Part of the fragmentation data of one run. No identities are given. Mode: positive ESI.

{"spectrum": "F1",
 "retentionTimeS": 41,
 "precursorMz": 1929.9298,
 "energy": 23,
 "mz": [516.820, 1607.777, 1066.116, 517.488, 238.514, 430.447, 185.258, 373.494, 183.129, 375.802, 287.417],
 "h": [1000, 972, 968, 961, 911, 904, 901, 887, 883, 878, 836]}

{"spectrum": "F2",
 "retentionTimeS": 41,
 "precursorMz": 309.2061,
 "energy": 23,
 "mz": [77.673, 54.025, 205.024],
 "h": [1000, 936, 935]}

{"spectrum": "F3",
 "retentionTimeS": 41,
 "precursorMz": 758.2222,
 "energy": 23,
 "mz": [299.062, 429.089, 503.107, 355.069, 415.036, 359.028, 281.051, 239.096, 221.085, 295.103, 167.056, 225.043, 758.223, 341.018, 149.045, 344.977, 300.062, 349.307],
 "h": [1000, 710, 639, 374, 364, 347, 302, 234, 147, 122, 120, 108, 88, 85, 63, 51, 45, 42]}

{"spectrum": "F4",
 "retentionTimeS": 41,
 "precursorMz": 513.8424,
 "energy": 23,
 "mz": [498.016, 63.292, 160.670, 58.341, 68.126, 72.228],
 "h": [1000, 812, 796, 779, 690, 688]}

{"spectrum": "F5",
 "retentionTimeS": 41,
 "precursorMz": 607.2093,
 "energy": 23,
 "mz": [94.472, 97.532, 283.030, 72.428, 143.768, 91.453, 134.086, 84.730, 131.405, 242.376, 292.732, 110.633, 256.325],
 "h": [1000, 947, 934, 930, 912, 906, 890, 836, 820, 796, 784, 780, 740]}

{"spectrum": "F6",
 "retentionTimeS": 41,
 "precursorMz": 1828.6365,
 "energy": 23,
 "mz": [901.775, 351.235, 1105.474, 907.688, 520.767],
 "h": [1000, 951, 949, 930, 904]}

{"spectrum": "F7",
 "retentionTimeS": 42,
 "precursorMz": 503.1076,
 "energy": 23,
 "mz": [299.062, 415.037, 167.055, 281.051, 359.029, 54.988],
 "h": [1000, 615, 291, 238, 203, 190]}

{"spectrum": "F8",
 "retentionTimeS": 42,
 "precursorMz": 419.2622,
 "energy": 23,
 "mz": [228.738, 79.874, 154.146, 205.835],
 "h": [1000, 912, 863, 853]}

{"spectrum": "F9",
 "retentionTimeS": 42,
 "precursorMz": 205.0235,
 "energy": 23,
 "mz": [205.023, 88.978, 104.127, 97.053, 56.943],
 "h": [1000, 124, 87, 85, 74]}

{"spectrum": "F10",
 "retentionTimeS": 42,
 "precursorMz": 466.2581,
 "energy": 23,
 "mz": [70.063, 153.004, 344.740, 203.863, 328.959, 83.109, 360.299, 52.900, 142.849],
 "h": [1000, 982, 958, 946, 911, 900, 867, 867, 815]}

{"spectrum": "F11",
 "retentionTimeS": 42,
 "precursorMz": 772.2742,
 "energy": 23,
 "mz": [239.096, 297.362, 369.123, 656.996, 295.104, 376.378, 344.172, 143.874, 256.890, 107.070, 363.941],
 "h": [1000, 892, 854, 843, 833, 747, 746, 716, 711, 685, 658]}

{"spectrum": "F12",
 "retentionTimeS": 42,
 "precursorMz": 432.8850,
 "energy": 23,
 "mz": [387.447, 213.673, 264.591, 70.232, 309.952, 104.375, 68.258, 172.684, 154.199],
 "h": [1000, 962, 957, 917, 915, 895, 886, 858, 848]}

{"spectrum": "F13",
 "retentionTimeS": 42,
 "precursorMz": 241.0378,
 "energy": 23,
 "mz": [241.039, 191.963, 133.109, 124.166, 77.902],
 "h": [1000, 716, 634, 609, 528]}

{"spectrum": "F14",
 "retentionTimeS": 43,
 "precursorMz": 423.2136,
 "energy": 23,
 "mz": [243.808, 50.899, 219.210, 417.432, 51.999, 124.152, 273.700],
 "h": [1000, 930, 910, 897, 871, 822, 740]}

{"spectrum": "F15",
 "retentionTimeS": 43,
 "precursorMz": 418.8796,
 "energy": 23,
 "mz": [65.771, 69.344, 82.188, 174.843, 97.793, 114.061, 219.584, 396.729, 57.131],
 "h": [1000, 961, 848, 812, 767, 756, 745, 743, 735]}

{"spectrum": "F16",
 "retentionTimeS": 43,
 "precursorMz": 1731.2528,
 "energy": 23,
 "mz": [202.066, 1473.128, 1029.745, 895.303, 272.330],
 "h": [1000, 679, 668, 641, 571]}

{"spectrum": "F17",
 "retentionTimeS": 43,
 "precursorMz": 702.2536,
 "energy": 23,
 "mz": [167.391, 232.302],
 "h": [1000, 927]}

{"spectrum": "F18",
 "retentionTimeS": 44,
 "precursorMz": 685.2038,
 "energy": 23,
 "mz": [432.086, 431.086, 430.090, 356.071, 358.068, 360.028, 357.067, 361.027, 75.005, 282.309, 124.869, 682.397],
 "h": [1000, 964, 653, 521, 498, 384, 321, 316, 227, 208, 203, 191]}

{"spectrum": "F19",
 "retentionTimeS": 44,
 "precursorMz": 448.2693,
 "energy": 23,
 "mz": [104.056, 102.086, 62.064, 61.004, 62.955, 75.063, 92.920, 426.475, 112.095, 444.653, 432.367],
 "h": [1000, 827, 721, 715, 709, 702, 693, 677, 648, 640, 607]}

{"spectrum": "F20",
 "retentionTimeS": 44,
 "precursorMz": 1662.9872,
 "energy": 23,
 "mz": [491.761, 225.756, 150.440, 153.503, 1149.076, 809.930, 1181.811, 1108.374],
 "h": [1000, 760, 705, 700, 678, 676, 675, 617]}

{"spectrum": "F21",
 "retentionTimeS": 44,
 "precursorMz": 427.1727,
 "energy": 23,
 "mz": [427.171, 385.456, 231.262, 264.728],
 "h": [1000, 204, 196, 167]}

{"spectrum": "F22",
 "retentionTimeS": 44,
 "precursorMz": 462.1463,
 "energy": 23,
 "mz": [419.066, 426.952, 152.826, 166.983, 103.849, 83.116],
 "h": [1000, 917, 869, 808, 787, 747]}

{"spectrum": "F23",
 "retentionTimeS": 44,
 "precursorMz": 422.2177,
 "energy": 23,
 "mz": [173.063, 411.385, 330.411, 64.023],
 "h": [1000, 825, 820, 786]}

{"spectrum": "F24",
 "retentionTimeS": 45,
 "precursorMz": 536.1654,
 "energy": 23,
 "mz": [299.061, 281.052, 415.037, 503.111, 275.976, 243.872, 411.659, 386.874, 68.896, 57.032],
 "h": [1000, 522, 503, 310, 276, 262, 243, 240, 239, 224]}

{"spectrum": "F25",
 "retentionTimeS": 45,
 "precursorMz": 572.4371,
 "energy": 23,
 "mz": [98.428, 68.335, 301.060, 65.132, 355.830, 62.633, 93.277, 86.782, 86.339, 105.320],
 "h": [1000, 980, 895, 887, 834, 830, 817, 782, 771, 736]}

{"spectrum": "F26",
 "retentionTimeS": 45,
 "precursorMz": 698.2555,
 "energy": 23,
 "mz": [369.122, 239.095, 221.084, 80.948, 295.103, 109.031, 642.840, 176.856],
 "h": [1000, 989, 778, 567, 475, 398, 371, 316]}

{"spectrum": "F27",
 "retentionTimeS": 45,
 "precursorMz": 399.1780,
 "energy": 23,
 "mz": [399.178, 185.914, 348.138, 72.943, 373.997],
 "h": [1000, 28, 26, 25, 24]}

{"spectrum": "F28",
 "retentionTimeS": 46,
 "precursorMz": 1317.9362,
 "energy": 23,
 "mz": [202.060, 159.362, 260.332, 471.109],
 "h": [1000, 877, 787, 739]}

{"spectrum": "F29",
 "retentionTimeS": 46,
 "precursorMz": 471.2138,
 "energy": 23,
 "mz": [471.213, 103.895, 95.097, 339.103, 393.359, 245.142],
 "h": [1000, 170, 161, 159, 158, 154]}

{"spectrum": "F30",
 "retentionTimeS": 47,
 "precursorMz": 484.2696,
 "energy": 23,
 "mz": [484.276, 183.231, 419.982, 256.854, 302.723, 456.698, 317.152, 73.903, 74.007, 139.910, 146.188],
 "h": [1000, 412, 398, 389, 389, 384, 364, 358, 358, 329, 321]}

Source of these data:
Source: Homo sapiens
Mass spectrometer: Thermo Orbitrap Exploris 240
Run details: time: 48 hours post infection; strain: HFF-hTERT fibroblasts; material: cultured fibroblast cells; treatment: HCMV infection (TB40/E-GFP); chromatography: Reversed phase; Phenomenex Kinetex C18 (100 x 2.1mm,2.6um)
Study: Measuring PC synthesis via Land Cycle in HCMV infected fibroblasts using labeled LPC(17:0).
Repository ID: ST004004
